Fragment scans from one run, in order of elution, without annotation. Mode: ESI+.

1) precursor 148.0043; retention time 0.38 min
strong (>30%): 60.0832 148.0043
medium (5-30%): 58.0690 89.0417 104.1009 130.1045
weak (<5%): 87.9809

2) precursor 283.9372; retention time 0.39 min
strong (>30%): 136.0619 185.9593 201.9344
medium (5-30%): 148.1135 152.0581 242.0808 267.9648 268.1048 283.9373

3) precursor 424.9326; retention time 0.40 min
strong (>30%): 202.9702 218.9429 284.9727 300.9474 382.9498
medium (5-30%): 112.8958 114.8930 136.9405 201.9335 260.9291 268.8330 284.8152 292.8784 301.1429 366.9775 383.1131 383.1516 383.1854 383.3310 424.9323
weak (<5%): 186.9942

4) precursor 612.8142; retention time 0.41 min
strong (>30%): 136.9405 218.9418 284.9718 300.9463 316.9199 464.9527 514.8704 562.9282
medium (5-30%): 112.8966 138.9397 201.9335 202.9707 234.9170 236.9148 268.8311 276.9025 292.8760 294.8748 308.8503 318.9192 332.8929 334.8912 382.9487 398.9238 414.8913 416.8935 432.8405 448.8054 448.9777 464.7818 480.9275 546.7932 546.9536 563.2340 563.2572 563.2938

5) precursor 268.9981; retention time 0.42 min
strong (>30%): 104.9939 112.8967 137.0521 186.9958 202.9693 208.9421 269.0014
medium (5-30%): 136.0632 136.9393
weak (<5%): 203.0591

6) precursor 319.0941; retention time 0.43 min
strong (>30%): 295.0124 319.0951
medium (5-30%): 136.9406 138.9387 218.9426 220.9407 236.9144 295.0938
weak (<5%): 186.9936 202.9688 212.9718 268.9981 269.0793 269.1141 294.8716 295.1250 295.1463

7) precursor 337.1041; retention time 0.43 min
strong (>30%): 234.9164 319.0922 337.1044
medium (5-30%): 136.9411 138.9393 220.9402 295.0135 332.8951 333.1653
weak (<5%): 218.9435 236.9116 238.9162 318.9140 333.1460

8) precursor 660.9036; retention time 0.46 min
strong (>30%): 218.9425 234.9196 300.9483 316.9213 429.2151 471.1604 480.9319 578.8950
medium (5-30%): 136.9396 332.8934 382.9482 398.9191 414.8940 425.1411 464.9506 496.8909 496.9207 512.8530 512.8739 513.1685 513.2059 562.9149 562.9469 578.9357 579.1868 579.2463 660.8958
weak (<5%): 284.9799 301.1385 317.0426 481.1251 481.1664 481.2136 512.9073 579.2966 579.3265

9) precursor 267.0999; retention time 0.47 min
strong (>30%): 136.9414 267.0991
medium (5-30%): 179.1122 221.1902 234.9118 235.1291 235.1680
weak (<5%): 249.1866

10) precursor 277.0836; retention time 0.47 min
strong (>30%): 277.0844
medium (5-30%): 112.8966 136.9415 157.0507 234.9183 235.1705 267.0994 267.1342 267.1588
weak (<5%): 59.0653 133.1063 137.0943 177.0906 185.2096 203.0859 207.1364 221.1912 235.0878 235.1296 249.1905 267.0603 267.2002

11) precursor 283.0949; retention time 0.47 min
strong (>30%): 277.0822
medium (5-30%): 235.1723 267.1007 267.1609

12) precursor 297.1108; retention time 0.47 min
strong (>30%): 277.0844 283.1315 297.1103
medium (5-30%): 133.0672 149.0231 150.0274 235.1658 267.1029 267.1263 267.1436 277.1395 283.0975 283.1949

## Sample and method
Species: Mus musculus
Method: QTOF positive mode
Sex: male
Time: 1 year old
Material: retinal tissue
Study: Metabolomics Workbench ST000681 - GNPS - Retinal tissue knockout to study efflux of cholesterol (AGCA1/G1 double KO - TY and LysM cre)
